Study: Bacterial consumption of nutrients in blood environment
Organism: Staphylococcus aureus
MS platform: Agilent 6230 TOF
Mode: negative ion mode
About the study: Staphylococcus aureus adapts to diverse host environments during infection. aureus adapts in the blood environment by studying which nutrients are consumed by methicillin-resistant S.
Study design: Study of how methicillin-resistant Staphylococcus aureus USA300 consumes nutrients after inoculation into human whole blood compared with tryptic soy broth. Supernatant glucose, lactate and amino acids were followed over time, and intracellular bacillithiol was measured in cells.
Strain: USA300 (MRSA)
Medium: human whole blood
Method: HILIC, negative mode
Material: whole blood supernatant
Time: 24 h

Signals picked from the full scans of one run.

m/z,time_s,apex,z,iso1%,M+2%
193.814,70,7.5e4,-,-,-
194.056,70,7.2e4,-,-,-
305.078,70,7.0e4,1,25,-
94.924,70,6.5e4,-,-,-
70.945,70,6.4e4,-,-,-
72.942,70,5.0e4,-,-,-
96.968,70,4.8e4,-,-,-
174.838,70,4.8e4,-,-,-
390.087,70,4.5e4,-,-,-
172.841,70,4.2e4,-,-,-
75.008,70,4.1e4,-,-,-
198.806,70,3.6e4,-,-,-
61.988,71,3.4e6,-,-,-
174.038,71,2.9e5,-,-,-
133.048,71,1.9e5,1,7,-
188.052,71,1.7e5,-,-,-
195.033,71,1.1e5,-,-,-
211.001,71,9.9e4,-,-,-
238.047,71,7.6e4,-,-,-
175.981,71,7.2e4,-,-,-
213.005,71,4.4e4,-,-,-
955.972,72,1.3e6,1,21,37
147.063,72,6.5e5,1,7,-
183.041,72,6.0e5,1,8,38
254.078,72,2.8e5,-,-,-
155.010,72,2.5e5,1,6,20
186.043,72,9.3e4,-,-,-
256.075,72,9.2e4,-,-,-
153.867,72,5.7e4,-,-,-
155.864,72,4.2e4,-,-,-
163.036,72,3.9e4,-,-,-
119.034,73,4.0e5,1,6,-
218.099,73,6.2e4,-,-,-
495.302,73,5.3e4,1,36,-
210.060,73,3.5e4,-,-,-
149.007,74,2.7e5,-,-,-
473.273,74,4.7e4,-,-,-
234.990,74,4.0e4,-,-,-
161.985,74,3.6e4,-,-,-
144.922,75,1.2e5,1,14,-
228.986,75,9.8e4,-,-,-
354.138,75,5.1e4,-,-,-
260.055,75,5.0e4,-,-,-
223.045,75,4.1e4,-,-,-
485.280,75,3.5e4,-,-,-
177.038,76,3.3e5,1,8,-
149.041,76,2.4e5,-,-,-
298.029,76,6.7e4,-,-,-
300.028,76,6.3e4,-,-,-
313.076,76,5.6e4,1,16,-
256.962,76,5.5e4,-,-,-
255.079,76,3.7e4,-,-,-
124.925,76,3.7e4,-,-,-
214.956,77,7.9e4,-,-,-
135.029,78,8.3e5,1,6,2
209.029,78,9.6e4,-,-,-
216.952,78,7.5e4,-,-,-
271.065,78,7.3e4,1,16,-
359.048,78,6.0e4,-,-,-
285.080,78,3.4e4,-,-,-
311.167,79,4.1e5,-,-,-
325.182,79,3.5e5,1,23,8
297.151,79,1.6e5,1,21,8
339.199,79,1.3e5,1,25,-
539.428,79,4.5e4,1,33,-
443.177,79,3.9e4,-,-,-
134.892,80,4.3e5,1,12,36
326.060,80,6.1e4,-,-,-
390.177,80,5.4e4,-,-,-
593.476,80,4.9e4,-,-,-
595.491,80,4.9e4,1,37,-
112.038,80,3.7e4,-,-,-
323.040,80,3.4e4,-,-,-
164.010,81,9.2e5,-,-,-
128.034,81,9.0e5,-,-,-
166.009,81,3.5e5,-,-,-
190.018,81,2.2e5,-,-,-
257.076,81,2.0e5,1,16,-
179.054,81,1.7e5,-,-,-
376.162,81,1.5e5,1,23,39
165.035,81,1.1e5,-,-,-
355.203,81,9.4e4,-,-,-
370.160,81,7.1e4,-,-,-
303.053,81,5.6e4,-,-,-
358.046,81,5.6e4,-,-,-
207.961,81,5.1e4,-,-,-
111.014,81,4.9e4,-,-,-
160.059,81,4.8e4,-,-,-
132.029,81,4.0e4,-,-,-
196.038,81,3.4e4,-,-,-
173.008,82,1.2e6,-,-,-
197.806,82,7.0e5,1,2,50
195.809,82,5.5e5,-,-,-
200.096,82,2.4e5,1,10,65
201.800,82,8.1e4,-,-,-
188.984,82,6.7e4,-,-,-
243.059,82,5.8e4,-,-,-
209.807,82,5.0e4,-,-,-
70.946,82,4.6e4,-,-,-
511.304,82,4.2e4,-,-,-
